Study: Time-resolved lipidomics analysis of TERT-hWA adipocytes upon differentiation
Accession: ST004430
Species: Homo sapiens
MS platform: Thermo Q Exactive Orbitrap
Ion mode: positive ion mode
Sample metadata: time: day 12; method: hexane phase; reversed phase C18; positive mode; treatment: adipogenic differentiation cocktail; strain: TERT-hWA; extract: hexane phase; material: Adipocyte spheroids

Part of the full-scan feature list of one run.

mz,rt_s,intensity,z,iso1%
317.1943,1448,5.1e4,-,-
368.4256,1448,4.8e4,-,-
583.3786,1451,6.7e4,-,-
325.1993,1451,5.1e4,-,-
327.1785,1451,5.0e4,-,-
368.2650,1451,4.5e4,-,-
422.2906,1454,5.1e4,-,-
319.2846,1454,4.8e4,-,-
832.2418,1454,4.6e4,-,-
355.2821,1456,5.8e4,-,-
631.8100,1456,4.9e4,-,-
281.1365,1456,4.7e4,-,-
258.1705,1456,4.6e4,-,-
286.2017,1456,4.2e4,-,-
751.5633,1459,5.7e4,-,-
455.3142,1459,5.5e4,-,-
606.7880,1459,5.3e4,-,-
541.4514,1459,5.3e4,-,-
389.2544,1459,4.7e4,-,-
284.2223,1459,4.6e4,-,-
356.3891,1462,4.6e4,-,-
304.3003,1462,4.2e4,-,-
500.2440,1462,3.9e4,-,-
939.8367,1464,3.2e5,1,60
955.8091,1464,8.1e4,-,-
278.2695,1464,5.2e4,-,-
670.8385,1467,4.3e4,-,-
736.5439,1467,4.2e4,-,-
352.2342,1470,4.9e4,-,-
306.9437,1472,4.4e4,-,-
1014.9437,1475,1.2e5,1,88
287.9619,1475,4.9e4,-,-
311.1844,1475,4.9e4,-,-
271.0332,1478,7.1e4,-,-
358.2509,1478,4.9e4,-,-
363.3110,1478,4.8e4,-,-
276.2176,1478,4.8e4,-,-
488.9565,1480,5.5e4,-,-
499.9057,1480,5.4e4,-,-
519.3610,1480,4.8e4,-,-
379.2528,1480,4.8e4,-,-
264.9288,1483,5.7e4,-,-
335.2562,1483,5.1e4,-,-
281.1366,1483,4.6e4,-,-
908.8658,1486,1.3e5,1,59
334.1865,1486,4.7e4,-,-
330.1703,1486,4.3e4,-,-
896.7997,1488,6.4e4,-,-
989.9319,1491,2.1e5,1,42
993.8842,1491,1.4e5,1,72
336.5682,1491,6.8e4,-,-
913.8257,1491,5.3e4,-,-
349.2371,1491,4.8e4,-,-
402.3585,1491,4.6e4,-,-
352.9831,1494,5.7e4,-,-
434.7810,1494,4.8e4,-,-
319.2847,1496,4.9e4,-,-
327.1786,1496,4.7e4,-,-
295.1158,1496,4.6e4,-,-
310.2006,1496,3.9e4,-,-
988.9285,1499,2.9e5,-,-
341.9305,1499,5.0e4,-,-
341.2673,1499,4.7e4,-,-
317.1943,1499,4.5e4,-,-
304.1758,1499,4.3e4,-,-
315.1500,1502,5.0e4,-,-
274.1886,1507,4.9e4,-,-
316.2122,1507,4.5e4,-,-
680.8675,1510,4.9e4,-,-
762.8208,1510,4.6e4,-,-
325.2210,1510,4.1e4,-,-
967.8679,1512,1.8e5,1,62
604.7909,1512,5.6e4,-,-
751.5634,1512,5.2e4,-,-
297.1688,1512,4.2e4,-,-
708.5135,1512,4.1e4,-,-
391.1078,1515,6.2e4,-,-
777.8136,1515,5.1e4,-,-
585.3767,1515,3.9e4,-,-
338.3420,1520,4.6e4,-,-
341.0939,1520,3.9e4,-,-
385.2924,1523,5.4e4,-,-
276.2175,1523,5.2e4,-,-
307.1894,1523,4.8e4,-,-
357.9197,1523,3.9e4,-,-
304.3004,1526,4.6e4,-,-
317.1363,1526,4.1e4,-,-
379.2528,1526,3.8e4,-,-
308.2074,1529,5.4e4,-,-
368.2648,1529,5.1e4,-,-
810.7527,1529,4.9e4,-,-
272.2225,1529,4.6e4,-,-
322.2229,1529,4.5e4,-,-
309.1680,1529,4.4e4,-,-
263.9356,1531,7.1e4,-,-
504.3476,1531,5.4e4,-,-
323.1471,1531,4.8e4,-,-
388.8592,1531,4.6e4,-,-
936.8970,1534,1.1e5,-,-
538.8006,1534,6.0e4,-,-
